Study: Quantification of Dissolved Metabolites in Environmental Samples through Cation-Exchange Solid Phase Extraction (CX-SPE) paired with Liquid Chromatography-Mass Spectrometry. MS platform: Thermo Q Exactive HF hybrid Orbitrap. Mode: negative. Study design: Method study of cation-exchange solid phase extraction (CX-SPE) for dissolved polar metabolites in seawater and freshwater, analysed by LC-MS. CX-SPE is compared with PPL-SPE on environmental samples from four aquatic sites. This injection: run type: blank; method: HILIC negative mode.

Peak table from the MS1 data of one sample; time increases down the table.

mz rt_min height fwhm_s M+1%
198.954 3.87 4.2e4 33 -
66.009 3.89 3.1e5 6 -
224.013 3.89 1.3e5 156 -
104.024 3.89 1.2e5 8 -
113.023 3.89 1.1e5 8 -
258.922 3.89 8.4e4 27 -
100.003 3.89 5.8e4 18 -
288.910 3.89 5.2e4 58 -
76.003 3.89 5.2e4 28 -
129.030 3.89 5.1e4 13 -
83.043 3.89 4.2e4 15 -
82.953 3.92 2.3e5 8 -
84.950 3.92 7.6e4 9 -
155.946 3.95 5.6e4 14 -
136.942 3.95 4.3e4 9 -
196.065 3.97 9.2e4 72 -
281.249 3.97 5.1e4 109 -
212.134 3.98 6.5e4 9 -
95.975 4.00 7.4e4 90 -
94.962 4.00 4.4e4 22 -
124.001 4.01 3.9e4 19 -
256.029 4.05 8.4e4 17 -
125.899 4.08 5.8e4 18 -
227.159 4.08 5.8e4 15 -
113.032 4.08 4.1e4 10 -
212.017 4.09 7.8e4 70 -
192.030 4.09 7.7e4 20 -
194.046 4.09 4.8e4 23 -
113.023 4.09 4.4e4 12 -
421.170 4.11 5.9e4 27 -
167.002 4.11 5.1e4 16 -
226.010 4.11 4.6e4 62 -
89.013 4.12 1.5e5 5 -
141.000 4.12 1.4e5 22 -
243.008 4.12 9.8e4 14 -
196.064 4.12 9.5e4 9 -
144.004 4.12 8.5e4 8 -
140.985 4.12 5.2e4 45 -
170.101 4.12 5.1e4 8 -
61.116 4.14 1.5e5 20 -
156.056 4.14 9.5e4 11 -
61.005 4.14 5.1e4 33 -
257.116 4.14 4.2e4 12 -
170.082 4.16 4.8e4 44 -
78.973 4.16 4.5e4 114 -
208.043 4.16 4.2e4 22 -
104.024 4.17 1.2e5 6 -
190.073 4.17 1.1e5 8 -
158.072 4.17 8.7e4 8 -
151.062 4.17 8.0e4 9 -
146.046 4.17 6.6e4 33 -
93.045 4.17 6.4e4 22 -
140.046 4.17 5.9e4 8 -
61.027 4.17 5.8e4 14 -
191.057 4.17 5.5e4 11 -
164.065 4.17 4.0e4 22 -
119.048 4.17 3.9e4 11 -
123.067 4.20 2.8e5 5 -
66.009 4.20 2.7e5 7 -
108.056 4.20 2.4e5 17 -
109.051 4.20 9.6e4 11 -
79.029 4.20 9.1e4 8 -
94.040 4.20 8.2e4 14 -
146.055 4.20 6.7e4 5 -
227.105 4.20 6.7e4 36 -
218.105 4.20 6.5e4 13 -
230.105 4.20 5.2e4 22 -
134.054 4.20 4.7e4 15 -
189.089 4.20 4.5e4 18 -
121.059 4.20 4.3e4 17 -
178.073 4.20 4.1e4 14 -
123.019 4.20 4.1e4 25 -
154.061 4.20 4.1e4 10 -
215.105 4.20 4.0e4 6 -
61.017 4.22 1.7e5 6 -
91.039 4.22 5.2e4 54 -
109.941 4.22 4.6e4 11 -
167.053 4.23 1.3e5 6 -
227.154 4.23 6.0e4 41 -
181.991 4.23 4.9e4 19 -
155.942 4.27 2.5e5 12 -
174.954 4.27 8.0e4 32 -
90.009 4.30 2.7e5 6 -
93.008 4.30 2.3e5 5 -
116.024 4.30 2.1e5 5 -
108.019 4.30 1.6e5 4 -
69.008 4.30 1.6e5 10 -
104.024 4.30 1.1e5 3 -
149.083 4.30 5.3e4 18 -
182.047 4.30 4.5e4 15 -
201.113 4.30 4.1e4 26 -
241.085 4.30 3.9e4 12 -
139.998 4.31 1.2e5 11 -
119.024 4.31 7.4e4 13 -
126.055 4.31 5.5e4 64 -
76.987 4.33 1.2e5 10 -
116.959 4.33 4.2e4 36 -
185.154 4.34 4.8e4 70 -
137.035 4.38 1.5e5 28 -
61.010 4.39 5.0e4 8 -
248.054 4.44 1.2e5 163 -
212.131 4.44 6.6e4 35 -
232.925 4.45 1.4e5 58 -
205.007 4.45 4.5e4 11 -
210.932 4.47 9.9e4 81 -
260.130 4.47 5.9e4 26 -
194.013 4.47 5.0e4 11 -
250.145 4.47 4.3e4 11 -
326.188 4.48 5.4e4 46 -
173.957 4.50 1.1e5 92 -
285.271 4.50 4.6e4 6 -
313.932 4.50 4.4e4 40 -
134.071 4.52 1.7e5 8 -
84.027 4.52 6.3e4 13 -
162.030 4.52 4.5e4 28 -
138.030 4.53 5.2e4 23 -
108.056 4.55 2.4e5 11 -
61.002 4.55 2.1e5 7 -
144.056 4.55 1.9e5 10 -
108.019 4.55 1.8e5 8 -
161.046 4.55 1.4e5 17 -
104.024 4.55 1.3e5 8 -
125.035 4.55 1.0e5 12 -
107.037 4.55 9.8e4 9 -
84.019 4.55 9.7e4 8 -
109.051 4.55 9.3e4 8 -
94.040 4.55 7.8e4 11 -
201.089 4.55 7.5e4 9 -
188.057 4.55 7.2e4 20 -
230.105 4.55 6.1e4 18 -
179.057 4.55 5.8e4 21 -
121.059 4.55 5.6e4 24 -
84.044 4.55 5.3e4 27 -
191.057 4.55 5.1e4 7 -
151.051 4.55 4.8e4 7 -
137.071 4.55 4.8e4 15 -
193.073 4.55 4.4e4 26 -
192.089 4.55 4.0e4 6 -
223.074 4.55 4.0e4 8 -
117.019 4.56 5.7e4 11 -
227.153 4.56 5.0e4 5 -
187.098 4.56 4.5e4 28 -
122.035 4.58 3.0e5 10 -
124.051 4.58 3.0e5 13 -
93.008 4.58 2.7e5 8 -
95.024 4.58 2.7e5 12 -
123.067 4.58 1.9e5 12 -
76.987 4.58 1.9e5 6 -
116.024 4.58 1.8e5 8 -
173.083 4.58 1.8e5 22 -
69.008 4.58 1.7e5 8 -
79.029 4.58 1.0e5 8 -
76.003 4.58 9.3e4 8 -
135.030 4.58 7.4e4 8 -
147.031 4.58 6.5e4 8 -
122.071 4.58 6.3e4 27 -
146.046 4.58 5.7e4 6 -
134.059 4.58 5.5e4 9 -
137.046 4.58 5.0e4 20 -
150.030 4.58 4.9e4 22 -
123.019 4.58 4.8e4 10 -
139.050 4.58 4.6e4 26 -
218.105 4.58 4.5e4 20 -
178.073 4.58 4.2e4 8 -
115.050 4.58 4.1e4 31 -
135.067 4.60 1.9e5 17 -
121.040 4.60 1.4e5 30 -
135.056 4.61 1.2e5 21 -
174.067 4.61 8.3e4 22 -
140.046 4.61 5.4e4 21 -
269.103 4.61 4.2e4 23 -
420.171 4.61 3.9e4 29 -
161.083 4.63 1.5e5 11 -
96.969 4.63 5.8e4 38 -
227.058 4.63 4.7e4 24 -
94.962 4.63 4.4e4 67 -
285.271 4.63 4.3e4 16 -
421.170 4.63 4.0e4 42 -
191.094 4.64 9.5e4 12 -
125.899 4.64 6.0e4 30 -
225.077 4.64 5.3e4 9 -
215.105 4.64 5.1e4 18 -
242.105 4.64 4.9e4 13 -
197.083 4.64 4.8e4 11 -
147.056 4.64 4.6e4 5 -
189.089 4.64 4.5e4 15 -
170.072 4.64 4.0e4 8 -
61.027 4.67 6.4e4 34 -
166.014 4.67 4.0e4 19 -
229.001 4.69 1.6e5 40 -
167.053 4.69 1.4e5 35 -
286.913 4.69 9.1e4 59 -
212.134 4.70 6.2e4 20 -
219.992 4.70 5.0e4 9 -
229.993 4.72 8.0e4 32 -
241.218 4.74 6.2e4 36 -
166.957 4.74 6.1e4 35 -
255.100 4.74 5.3e4 12 -
226.018 4.74 4.8e4 14 -
90.009 4.75 2.4e5 7 -
144.056 4.75 2.1e5 8 -
96.056 4.75 2.0e5 22 -
198.078 4.75 2.0e5 18 -
162.078 4.75 1.9e5 20 -
89.013 4.75 1.7e5 4 -
190.073 4.75 1.4e5 16 -
225.089 4.75 1.3e5 7 -
185.083 4.75 1.3e5 5 -
119.061 4.75 1.3e5 8 -
133.040 4.75 1.2e5 6 -
160.051 4.75 1.0e5 9 -
261.097 4.75 9.4e4 27 -
158.046 4.75 8.8e4 23 -
169.052 4.75 8.2e4 12 -
237.090 4.75 7.8e4 8 -
200.057 4.75 6.9e4 15 -
199.074 4.75 6.5e4 20 -
176.082 4.75 6.3e4 15 -
243.100 4.75 6.2e4 27 -
211.074 4.75 6.0e4 20 -
164.046 4.75 5.9e4 22 -
223.074 4.75 5.3e4 7 -
251.106 4.75 5.2e4 11 -
199.062 4.75 5.2e4 20 -
229.084 4.75 5.1e4 18 -
147.031 4.75 4.7e4 8 -
146.055 4.75 4.6e4 19 -
201.089 4.75 4.3e4 8 -
202.073 4.77 1.2e5 8 -
146.046 4.77 4.6e4 8 -
182.047 4.77 4.2e4 23 -
228.034 4.78 6.2e4 15 -
79.956 4.80 1.7e5 11 -
160.062 4.81 1.3e5 22 -
61.017 4.81 1.1e5 15 -
93.045 4.81 7.0e4 11 -
61.027 4.81 6.6e4 17 -
117.019 4.81 5.7e4 12 -
135.030 4.81 5.3e4 8 -
123.019 4.81 5.1e4 7 -
313.932 4.83 1.7e5 8 -
156.988 4.83 6.0e4 23 -
229.018 4.83 5.9e4 13 -
178.054 4.83 5.8e4 55 -
236.953 4.86 4.6e4 10 -
139.032 4.86 4.5e4 18 -
134.972 4.86 4.4e4 33 -
167.053 4.89 1.0e5 16 -
94.997 4.89 5.1e4 124 -
212.002 4.89 4.3e4 8 -
158.126 4.91 5.6e4 14 -
99.044 4.91 4.4e4 41 -
142.040 4.92 9.1e4 5 -
115.029 4.92 8.8e4 7 -
288.059 4.92 6.5e4 53 -
62.023 4.94 6.1e4 11 -
101.980 4.94 4.3e4 8 -
148.969 4.94 4.3e4 10 -
221.875 4.95 1.5e5 26 -
212.131 4.95 6.6e4 20 -
96.959 4.97 3.0e5 26 -
61.116 4.97 1.7e5 32 -
61.036 4.97 6.8e4 49 -
126.904 4.99 2.1e5 19 -
93.008 4.99 1.7e5 10 -
185.953 5.00 1.7e5 18 -
473.284 5.02 1.2e5 29 -
61.002 5.03 2.1e5 6 -
61.961 5.03 1.9e5 5 -
223.872 5.03 1.4e5 25 -
212.017 5.03 7.7e4 28 -
62.023 5.05 1.1e5 10 -
304.087 5.08 1.8e5 17 -
339.905 5.08 1.6e5 20 -
297.154 5.08 8.6e4 28 -
200.173 5.08 6.9e4 20 -
605.214 5.08 5.6e4 14 -
61.027 5.09 7.4e4 9 -
123.067 5.12 1.8e5 7 -
227.092 5.12 6.1e4 6 -
61.004 5.12 5.7e4 8 -
62.023 5.14 1.7e5 8 -
62.000 5.14 1.1e5 19 -
61.941 5.15 2.0e5 12 -
62.033 5.15 1.5e5 13 -
227.146 5.17 1.7e5 19 -
183.037 5.19 2.4e5 18 -
161.913 5.19 1.8e5 13 -
61.974 5.19 1.0e5 11 -
62.005 5.19 8.3e4 6 -
112.998 5.20 1.6e5 10 -
358.054 5.20 1.3e5 18 -
479.104 5.20 1.1e5 12 -
339.928 5.20 9.3e4 18 -
212.132 5.20 9.0e4 51 -
293.761 5.20 7.9e4 19 -
149.076 5.20 6.2e4 16 -
515.175 5.22 2.7e5 15 -
172.062 5.22 2.1e5 15 -
198.078 5.22 2.1e5 12 -
144.056 5.22 1.9e5 15 -
202.073 5.22 1.8e5 9 -
116.024 5.22 1.8e5 10 -
162.078 5.22 1.8e5 6 -
187.062 5.22 1.7e5 10 -
161.046 5.22 1.6e5 13 -
88.003 5.22 1.6e5 8 -
174.078 5.22 1.4e5 21 -
160.062 5.22 1.4e5 12 -
200.094 5.22 1.4e5 15 -
190.073 5.22 1.4e5 13 -
158.046 5.22 1.1e5 13 -
201.078 5.22 9.6e4 12 -
101.980 5.22 9.2e4 14 -
119.024 5.22 8.8e4 14 -
117.019 5.22 8.7e4 11 -
215.997 5.23 2.4e5 6 -
175.062 5.23 2.2e5 21 -
89.013 5.23 1.7e5 12 -
199.074 5.23 1.7e5 5 -
160.051 5.23 1.4e5 16 -
231.944 5.23 1.2e5 15 -
96.008 5.23 1.0e5 15 -
237.090 5.23 8.1e4 7 -
169.052 5.23 7.5e4 9 -
61.861 5.25 1.7e5 3 -
251.032 5.25 1.4e5 12 -
444.200 5.25 8.7e4 12 -
390.176 5.26 1.5e5 9 -
172.121 5.28 1.1e5 12 -
107.060 5.28 6.7e4 50 -
135.097 5.29 3.1e5 8 -
66.009 5.29 2.9e5 8 -
111.055 5.29 2.7e5 18 -
95.024 5.29 2.7e5 9 -
138.066 5.29 2.6e5 5 -
177.078 5.29 2.3e5 7 -
108.056 5.29 2.3e5 18 -
96.056 5.29 2.2e5 18 -
134.071 5.29 2.2e5 6 -
67.029 5.29 1.9e5 8 -
108.019 5.29 1.9e5 23 -
121.040 5.29 1.8e5 5 -
104.024 5.29 1.8e5 7 -
123.067 5.29 1.8e5 8 -
97.040 5.29 1.7e5 7 -
149.046 5.29 1.7e5 18 -
161.083 5.29 1.5e5 14 -
188.094 5.29 1.1e5 8 -
239.105 5.29 9.7e4 13 -
135.030 5.29 8.0e4 7 -
94.040 5.29 6.9e4 6 -
84.044 5.29 6.6e4 7 -
223.074 5.29 5.2e4 7 -
140.046 5.29 5.0e4 6 -
114.068 5.29 4.5e4 5 -
65.997 5.31 2.3e5 7 -
93.008 5.31 1.8e5 6 -
313.932 5.31 1.5e5 12 -
167.053 5.31 1.3e5 27 -
69.008 5.31 1.2e5 8 -
125.035 5.31 8.9e4 9 -
164.082 5.31 7.3e4 7 -
79.029 5.31 6.6e4 8 -
138.030 5.31 5.8e4 7 -
152.071 5.31 5.6e4 9 -
122.024 5.31 4.6e4 14 -
285.271 5.31 4.0e4 7 -
235.954 5.32 3.0e5 16 -
214.080 5.32 2.5e5 233 -
115.076 5.32 1.8e5 247 -
228.034 5.32 1.1e5 7 -
244.029 5.32 7.8e4 7 -
125.899 5.34 4.2e4 25 -
117.055 5.36 1.4e5 23 -
157.012 5.36 4.9e4 63 -
61.017 5.39 1.6e5 4 -
61.036 5.39 7.2e4 14 -
211.276 5.39 5.5e4 17 -
212.878 5.39 4.9e4 17 -
61.027 5.40 6.6e4 14 -
126.904 5.40 6.2e4 10 -
227.105 5.40 5.7e4 40 -
206.013 5.40 4.0e4 10 -
337.331 5.42 7.2e4 23 -
258.044 5.42 7.0e4 13 -
61.004 5.42 5.1e4 8 -
129.091 5.43 9.8e4 79 -
226.010 5.43 5.2e4 57 -
69.008 5.45 1.7e5 4 -
108.019 5.45 1.6e5 4 -
74.024 5.45 1.3e5 11 -
150.030 5.45 5.3e4 9 -
269.249 5.45 4.9e4 30 -
205.050 5.45 4.0e4 55 -
188.939 5.47 6.1e4 75 -
283.629 5.48 6.0e4 974 -
179.057 5.50 5.2e4 17 -
187.073 5.50 4.8e4 11 -
61.002 5.51 2.4e5 10 -
